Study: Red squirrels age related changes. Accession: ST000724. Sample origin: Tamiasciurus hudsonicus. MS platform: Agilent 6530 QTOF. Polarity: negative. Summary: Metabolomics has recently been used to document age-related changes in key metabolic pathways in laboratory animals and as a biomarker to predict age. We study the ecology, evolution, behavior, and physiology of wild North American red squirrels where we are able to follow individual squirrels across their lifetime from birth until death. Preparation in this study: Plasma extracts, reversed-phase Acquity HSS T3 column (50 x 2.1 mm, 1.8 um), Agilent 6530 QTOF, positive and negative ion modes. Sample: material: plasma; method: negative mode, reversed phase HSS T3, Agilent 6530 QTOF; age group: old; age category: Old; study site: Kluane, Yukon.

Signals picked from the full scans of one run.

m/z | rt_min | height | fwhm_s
217.108 | 7.31 | 3.1e3 | 7
240.086 | 7.33 | 2.8e3 | 5
278.107 | 7.35 | 1.8e3 | 6
245.139 | 7.36 | 4.3e3 | 10
132.867 | 7.38 | 1.9e3 | 223
164.927 | 7.45 | 2.0e3 | 104
215.092 | 7.47 | 2.3e3 | 5
363.136 | 7.49 | 2.3e3 | 4
403.094 | 7.54 | 3.3e3 | 5
413.122 | 7.55 | 7.1e3 | 6
289.165 | 7.55 | 2.0e3 | 14
199.097 | 7.62 | 4.1e3 | 6
208.061 | 7.62 | 2.9e3 | 5
379.161 | 7.64 | 2.2e3 | 7
245.094 | 7.65 | 3.6e3 | 11
239.090 | 7.65 | 3.5e3 | 6
165.033 | 7.66 | 8.1e3 | 8
337.150 | 7.69 | 2.6e3 | 6
229.017 | 7.70 | 2.3e3 | 7
413.171 | 7.72 | 1.9e3 | 4
207.837 | 7.73 | 2.3e3 | 55
421.136 | 7.74 | 3.1e3 | 4
375.133 | 7.74 | 2.0e3 | 4
145.043 | 7.80 | 8.3e3 | 5
144.045 | 7.80 | 2.6e3 | 5
248.987 | 7.81 | 3.1e3 | 5
211.064 | 7.83 | 2.1e3 | 8
205.839 | 7.84 | 2.6e3 | 82
469.115 | 7.85 | 9.8e3 | 5
274.070 | 7.87 | 3.2e3 | 4
186.113 | 7.87 | 1.8e3 | 5
215.092 | 7.88 | 6.6e3 | 7
172.097 | 7.90 | 8.8e3 | 5
336.109 | 7.93 | 4.2e3 | 6
257.819 | 7.96 | 2.8e3 | 72
175.024 | 7.98 | 1.7e3 | 5
363.070 | 8.00 | 6.2e3 | 6
353.041 | 8.00 | 2.8e3 | 6
255.822 | 8.00 | 2.5e3 | 72
515.754 | 8.03 | 2.8e3 | 4
343.140 | 8.03 | 2.3e3 | 10
377.136 | 8.06 | 2.1e3 | 7
193.049 | 8.07 | 2.2e3 | 5
173.082 | 8.07 | 1.7e3 | 6
281.073 | 8.09 | 1.7e3 | 5
313.081 | 8.10 | 2.8e3 | 6
180.973 | 8.10 | 1.8e3 | 114
289.165 | 8.15 | 2.1e3 | 8
203.128 | 8.19 | 5.2e3 | 5
178.977 | 8.24 | 2.4e3 | 218
273.007 | 8.25 | 3.4e3 | 8
283.086 | 8.27 | 1.7e3 | 6
281.101 | 8.33 | 4.1e3 | 6
201.113 | 8.38 | 5.6e3 | 5
575.198 | 8.39 | 9.0e3 | 5
202.109 | 8.39 | 2.8e3 | 9
257.013 | 8.41 | 1.2e4 | 9
535.181 | 8.43 | 7.1e3 | 4
195.063 | 8.45 | 4.6e3 | 6
145.087 | 8.47 | 7.0e3 | 6
283.086 | 8.48 | 4.1e3 | 8
219.123 | 8.52 | 2.8e3 | 5
201.112 | 8.53 | 2.3e3 | 5
102.957 | 8.53 | 1.7e3 | 57
608.784 | 8.55 | 6.0e3 | 4
471.074 | 8.59 | 2.4e3 | 3
243.077 | 8.60 | 4.6e3 | 4
481.110 | 8.60 | 4.1e3 | 3
403.093 | 8.61 | 1.0e4 | 4
414.125 | 8.61 | 8.5e3 | 10
782.211 | 8.61 | 2.0e3 | 6
589.219 | 8.62 | 2.4e3 | 4
816.141 | 8.63 | 1.2e4 | 7
507.974 | 8.63 | 1.2e4 | 7
384.112 | 8.63 | 9.2e3 | 8
819.143 | 8.63 | 3.6e3 | 8
240.148 | 8.63 | 2.2e3 | 8
408.130 | 8.63 | 2.2e3 | 7
693.626 | 8.65 | 7.0e3 | 4
143.086 | 8.65 | 5.3e3 | 6
391.140 | 8.65 | 5.0e3 | 7
221.133 | 8.65 | 3.7e3 | 6
283.130 | 8.65 | 2.9e3 | 6
443.108 | 8.65 | 2.7e3 | 6
729.232 | 8.65 | 1.7e3 | 5
239.144 | 8.66 | 9.6e3 | 7
175.097 | 8.68 | 1.1e4 | 7
818.139 | 8.68 | 8.7e3 | 7
509.971 | 8.68 | 4.5e3 | 7
508.977 | 8.68 | 3.4e3 | 7
506.979 | 8.68 | 3.2e3 | 7
775.227 | 8.68 | 3.0e3 | 8
543.222 | 8.69 | 1.7e3 | 7
404.097 | 8.70 | 2.2e3 | 6
415.128 | 8.70 | 1.9e3 | 8
475.092 | 8.71 | 4.3e3 | 10
481.109 | 8.71 | 4.2e3 | 5
771.217 | 8.71 | 2.1e3 | 5
591.281 | 8.72 | 5.3e3 | 4
471.008 | 8.72 | 4.1e3 | 11
781.208 | 8.72 | 3.9e3 | 6
783.179 | 8.72 | 1.8e3 | 10
547.255 | 8.72 | 1.7e3 | 5
471.074 | 8.73 | 2.3e3 | 5
313.125 | 8.73 | 2.2e3 | 3
187.098 | 8.73 | 1.7e3 | 6
550.209 | 8.74 | 3.6e3 | 5
201.113 | 8.75 | 7.2e3 | 5
287.023 | 8.75 | 2.0e3 | 12
272.054 | 8.77 | 1.9e3 | 5
199.097 | 8.78 | 2.5e3 | 6
439.108 | 8.79 | 2.9e3 | 8
313.108 | 8.82 | 2.3e3 | 5
377.181 | 8.83 | 1.8e3 | 7
535.184 | 8.83 | 6.0e3 | 5
219.123 | 8.85 | 9.0e3 | 6
145.087 | 8.86 | 1.8e3 | 7
143.071 | 8.87 | 7.3e3 | 9
217.108 | 8.87 | 2.7e3 | 8
205.839 | 8.87 | 2.3e3 | 18
207.836 | 8.87 | 2.0e3 | 13
236.092 | 8.89 | 3.1e3 | 5
359.125 | 8.92 | 3.4e3 | 5
529.263 | 8.93 | 1.8e3 | 5
257.819 | 8.96 | 2.3e3 | 17
255.822 | 8.97 | 2.2e3 | 16
325.094 | 8.98 | 4.7e3 | 5
207.836 | 9.00 | 2.1e3 | 4
184.098 | 9.00 | 1.9e3 | 5
509.237 | 9.04 | 2.1e3 | 5
159.102 | 9.06 | 4.1e3 | 5
473.024 | 9.06 | 2.8e3 | 4
717.289 | 9.07 | 1.1e4 | 4
405.110 | 9.07 | 8.4e3 | 6
483.125 | 9.07 | 3.6e3 | 6
477.108 | 9.07 | 2.7e3 | 5
473.093 | 9.08 | 2.5e3 | 6
785.237 | 9.08 | 2.0e3 | 3
507.992 | 9.08 | 1.8e3 | 5
219.123 | 9.13 | 4.0e3 | 8
201.113 | 9.20 | 3.1e3 | 6
603.174 | 9.24 | 2.4e3 | 6
363.180 | 9.29 | 1.7e3 | 5
529.266 | 9.34 | 8.2e3 | 5
261.135 | 9.39 | 1.9e3 | 5
297.098 | 9.44 | 6.6e3 | 5
245.139 | 9.45 | 3.1e3 | 6
349.109 | 9.46 | 1.7e3 | 4
401.181 | 9.47 | 2.3e3 | 6
215.129 | 9.51 | 2.4e3 | 5
529.266 | 9.52 | 5.5e3 | 5
369.119 | 9.54 | 2.9e3 | 6
345.136 | 9.57 | 2.5e3 | 7
307.139 | 9.57 | 2.2e3 | 5
178.977 | 9.58 | 2.4e3 | 386
181.050 | 9.62 | 3.3e3 | 9
265.075 | 9.65 | 1.2e4 | 9
207.061 | 9.65 | 4.7e3 | 6
543.243 | 9.67 | 1.9e3 | 5
804.849 | 9.68 | 2.8e3 | 5
533.166 | 9.68 | 1.9e3 | 5
243.085 | 9.69 | 6.3e3 | 6
233.056 | 9.70 | 3.4e3 | 6
160.842 | 9.71 | 6.7e3 | 9
162.838 | 9.72 | 6.0e3 | 10
754.327 | 9.73 | 6.1e3 | 4
513.139 | 9.74 | 2.3e3 | 5
261.136 | 9.74 | 1.7e3 | 5
189.113 | 9.76 | 5.6e3 | 5
230.082 | 9.77 | 4.9e3 | 6
355.104 | 9.79 | 1.9e3 | 5
245.144 | 9.82 | 4.3e3 | 6
289.165 | 9.83 | 1.7e3 | 17
217.108 | 9.85 | 5.0e3 | 6
247.155 | 9.85 | 4.9e3 | 5
203.128 | 9.85 | 1.7e3 | 4
535.182 | 9.86 | 1.1e4 | 5
179.058 | 9.86 | 1.7e3 | 3
164.927 | 9.98 | 1.7e3 | 37
525.234 | 9.99 | 3.1e3 | 6
477.178 | 10.03 | 5.2e3 | 5
527.249 | 10.03 | 1.8e3 | 6
140.986 | 10.06 | 3.9e3 | 326
281.082 | 10.10 | 1.3e4 | 6
513.270 | 10.10 | 3.2e3 | 4
533.166 | 10.12 | 6.7e3 | 5
523.218 | 10.14 | 7.5e3 | 7
187.096 | 10.16 | 2.1e3 | 7
515.286 | 10.17 | 8.2e3 | 4
187.098 | 10.18 | 1.8e3 | 13
189.113 | 10.19 | 5.9e3 | 5
247.154 | 10.25 | 1.7e3 | 6
218.121 | 10.26 | 2.0e3 | 5
429.177 | 10.29 | 3.5e3 | 6
213.075 | 10.31 | 1.7e3 | 7
607.207 | 10.33 | 3.5e3 | 6
245.138 | 10.36 | 1.8e3 | 6
628.800 | 10.37 | 1.9e3 | 6
515.287 | 10.38 | 1.1e4 | 5
589.198 | 10.38 | 1.7e3 | 7
186.113 | 10.40 | 2.8e3 | 5
243.124 | 10.41 | 4.6e3 | 5
119.036 | 10.51 | 4.3e3 | 697
377.069 | 10.52 | 2.1e3 | 13
361.151 | 10.55 | 2.7e3 | 5
245.139 | 10.57 | 3.8e3 | 9
188.071 | 10.59 | 6.6e3 | 5
287.150 | 10.59 | 1.7e3 | 6
256.059 | 10.60 | 2.6e3 | 5
377.072 | 10.61 | 2.3e3 | 13
262.071 | 10.63 | 2.4e3 | 52
271.118 | 10.64 | 6.3e3 | 4
186.114 | 10.64 | 3.8e3 | 6
261.088 | 10.64 | 2.8e3 | 4
236.993 | 10.64 | 2.4e3 | 6
247.022 | 10.64 | 4.3e3 | 6
239.104 | 10.64 | 4.3e3 | 5
241.106 | 10.64 | 2.6e3 | 7
135.045 | 10.64 | 2.5e3 | 5
201.113 | 10.65 | 1.9e3 | 6
523.218 | 10.69 | 2.4e3 | 7
273.171 | 10.69 | 2.1e3 | 5
541.133 | 10.70 | 7.7e3 | 5
531.105 | 10.70 | 5.2e3 | 6
947.299 | 10.70 | 3.9e3 | 3
361.150 | 10.70 | 2.6e3 | 6
495.128 | 10.71 | 6.1e3 | 6
563.114 | 10.71 | 2.1e3 | 6
474.341 | 10.71 | 1.9e3 | 4
525.235 | 10.76 | 6.3e3 | 5
255.822 | 10.76 | 3.6e3 | 17
207.836 | 10.77 | 2.8e3 | 17
247.155 | 10.79 | 2.3e3 | 5
403.180 | 10.80 | 1.8e3 | 12
189.113 | 10.82 | 3.3e3 | 7
487.306 | 10.82 | 1.7e3 | 7
336.149 | 10.82 | 1.7e3 | 8
589.196 | 10.84 | 4.2e3 | 6
782.383 | 10.84 | 2.2e3 | 4
257.819 | 10.85 | 2.8e3 | 18
349.106 | 10.86 | 6.7e3 | 6
359.135 | 10.86 | 6.0e3 | 5
205.839 | 10.87 | 3.0e3 | 16
313.130 | 10.87 | 2.9e3 | 6
655.199 | 10.87 | 2.0e3 | 9
280.097 | 10.90 | 2.0e3 | 17
363.180 | 10.90 | 1.8e3 | 6
159.102 | 10.92 | 3.8e3 | 6
247.155 | 10.93 | 1.1e4 | 6
425.147 | 10.93 | 1.8e3 | 6
311.962 | 10.94 | 4.0e3 | 5
277.126 | 10.94 | 2.6e3 | 5
515.285 | 10.94 | 1.9e3 | 5
347.938 | 10.94 | 1.8e3 | 6
397.184 | 10.94 | 5.4e3 | 4
223.074 | 10.94 | 4.6e3 | 4
225.069 | 10.94 | 2.2e3 | 5
349.936 | 10.94 | 1.8e3 | 5
267.039 | 10.94 | 1.7e3 | 5
333.156 | 10.95 | 3.4e3 | 7
277.064 | 10.95 | 2.9e3 | 5
125.097 | 10.95 | 2.7e3 | 5
245.055 | 10.95 | 2.7e3 | 6
276.993 | 10.95 | 2.0e3 | 5
419.168 | 10.96 | 2.3e3 | 5
271.050 | 10.96 | 1.9e3 | 6
475.161 | 10.97 | 3.5e3 | 8
513.236 | 11.02 | 2.9e3 | 5
525.235 | 11.02 | 2.6e3 | 5
311.900 | 11.02 | 1.8e3 | 8
264.091 | 11.03 | 3.1e3 | 9
309.902 | 11.03 | 2.0e3 | 9
279.018 | 11.03 | 1.7e3 | 7
149.060 | 11.04 | 1.2e4 | 5
217.047 | 11.04 | 3.5e3 | 5
561.202 | 11.04 | 2.0e3 | 11
247.154 | 11.08 | 4.3e3 | 5
231.124 | 11.11 | 2.9e3 | 5
527.250 | 11.13 | 2.8e3 | 5
267.120 | 11.13 | 2.6e3 | 4
485.167 | 11.14 | 4.8e3 | 5
178.051 | 11.14 | 2.5e3 | 6
179.055 | 11.19 | 1.7e3 | 40
683.329 | 11.20 | 2.8e3 | 5
239.100 | 11.20 | 2.7e3 | 2
271.116 | 11.22 | 6.8e3 | 5
359.172 | 11.23 | 1.0e4 | 5
239.104 | 11.23 | 3.2e3 | 4
261.087 | 11.23 | 2.5e3 | 5
185.117 | 11.24 | 1.7e3 | 4
171.102 | 11.27 | 6.2e3 | 8
715.809 | 11.28 | 4.4e3 | 4
297.102 | 11.30 | 2.5e3 | 9
509.239 | 11.33 | 6.1e3 | 5
413.168 | 11.34 | 7.0e3 | 10
423.202 | 11.34 | 4.1e3 | 5
415.170 | 11.34 | 2.0e3 | 6
665.284 | 11.35 | 1.1e4 | 4
676.277 | 11.35 | 2.1e3 | 4
399.071 | 11.38 | 1.9e3 | 8
265.851 | 11.40 | 2.1e3 | 64
445.190 | 11.42 | 9.3e3 | 14
262.069 | 11.44 | 2.0e3 | 7
245.139 | 11.45 | 3.2e3 | 6
523.218 | 11.52 | 2.6e3 | 5
447.204 | 11.53 | 2.6e3 | 13
485.166 | 11.55 | 3.7e3 | 4
177.055 | 11.56 | 3.8e3 | 6
243.123 | 11.57 | 1.0e4 | 5
173.118 | 11.57 | 3.4e3 | 5
199.097 | 11.60 | 1.1e4 | 5
201.113 | 11.62 | 5.3e3 | 8
593.225 | 11.63 | 2.8e3 | 7
591.211 | 11.63 | 1.9e3 | 6
231.159 | 11.64 | 2.9e3 | 5
525.235 | 11.65 | 1.3e4 | 5
164.836 | 11.65 | 3.2e3 | 10
229.144 | 11.66 | 5.9e3 | 5
255.822 | 11.66 | 5.3e3 | 21
418.246 | 11.66 | 1.9e3 | 5
160.842 | 11.67 | 1.0e4 | 15
257.819 | 11.67 | 5.4e3 | 20
848.279 | 11.67 | 2.5e3 | 6
197.808 | 11.67 | 1.9e3 | 6
162.839 | 11.68 | 8.7e3 | 22
851.287 | 11.68 | 4.1e3 | 7
289.165 | 11.69 | 2.3e3 | 6
345.156 | 11.70 | 9.6e3 | 6
527.249 | 11.71 | 6.5e3 | 6
243.123 | 11.72 | 3.4e3 | 5
332.190 | 11.73 | 3.3e3 | 5
577.228 | 11.75 | 2.0e3 | 4
359.172 | 11.76 | 4.7e3 | 5
577.225 | 11.76 | 2.5e3 | 5
179.055 | 11.76 | 1.8e3 | 84
233.138 | 11.77 | 1.7e3 | 7
178.050 | 11.78 | 2.6e3 | 6
507.223 | 11.79 | 2.5e3 | 5
273.170 | 11.80 | 5.6e3 | 5
203.129 | 11.84 | 8.6e3 | 6
164.928 | 11.85 | 1.8e3 | 9
499.256 | 11.88 | 1.9e3 | 4
405.178 | 11.92 | 2.7e3 | 6
495.154 | 11.92 | 2.2e3 | 5
345.156 | 11.93 | 5.6e3 | 5
229.108 | 11.94 | 4.1e3 | 5
245.139 | 11.97 | 6.3e3 | 6
593.227 | 11.99 | 4.6e3 | 7
309.142 | 12.00 | 2.1e3 | 6
279.067 | 12.00 | 7.7e3 | 9
341.156 | 12.00 | 2.2e3 | 6
265.106 | 12.02 | 2.0e3 | 9
199.097 | 12.05 | 2.2e3 | 5
373.151 | 12.06 | 2.4e3 | 5
553.234 | 12.07 | 7.5e3 | 5
389.126 | 12.07 | 3.0e3 | 5
523.220 | 12.07 | 2.4e3 | 7
405.177 | 12.08 | 4.7e3 | 5
173.082 | 12.09 | 1.7e3 | 6
347.151 | 12.10 | 5.0e3 | 5
499.254 | 12.12 | 2.2e3 | 5
223.059 | 12.17 | 2.5e3 | 6
273.171 | 12.23 | 1.2e4 | 6
306.138 | 12.23 | 2.3e3 | 6
511.254 | 12.24 | 3.2e3 | 5
215.042 | 12.25 | 2.0e3 | 7
595.237 | 12.27 | 3.2e3 | 5
255.112 | 12.27 | 1.8e3 | 7
331.130 | 12.30 | 2.1e3 | 7
967.004 | 12.32 | 1.9e3 | 1063
511.254 | 12.39 | 2.2e3 | 7
509.239 | 12.40 | 7.5e3 | 6
336.149 | 12.43 | 7.7e3 | 8
341.125 | 12.43 | 2.3e3 | 9
213.113 | 12.44 | 4.1e3 | 5
186.149 | 12.44 | 2.2e3 | 5
171.102 | 12.45 | 2.5e3 | 6
155.071 | 12.46 | 7.4e3 | 6
271.154 | 12.46 | 3.6e3 | 6
445.192 | 12.49 | 2.0e3 | 11
499.254 | 12.50 | 3.4e3 | 6
513.269 | 12.51 | 2.9e3 | 5
174.956 | 12.55 | 6.8e3 | 386
417.197 | 12.55 | 3.9e3 | 11
203.129 | 12.57 | 2.1e3 | 6
427.162 | 12.60 | 2.2e3 | 5
413.146 | 12.62 | 1.8e3 | 6
171.102 | 12.63 | 3.8e3 | 6
427.231 | 12.63 | 2.5e3 | 4
201.113 | 12.66 | 3.5e3 | 6
513.269 | 12.66 | 2.8e3 | 5
669.348 | 12.68 | 3.3e3 | 5
541.265 | 12.69 | 5.1e3 | 5
190.928 | 12.70 | 1.9e3 | 278
511.255 | 12.70 | 1.0e4 | 5
762.245 | 12.70 | 7.9e3 | 11
773.237 | 12.70 | 2.2e3 | 11
273.170 | 12.72 | 6.7e3 | 5
773.736 | 12.74 | 1.7e3 | 9
527.249 | 12.76 | 6.3e3 | 5
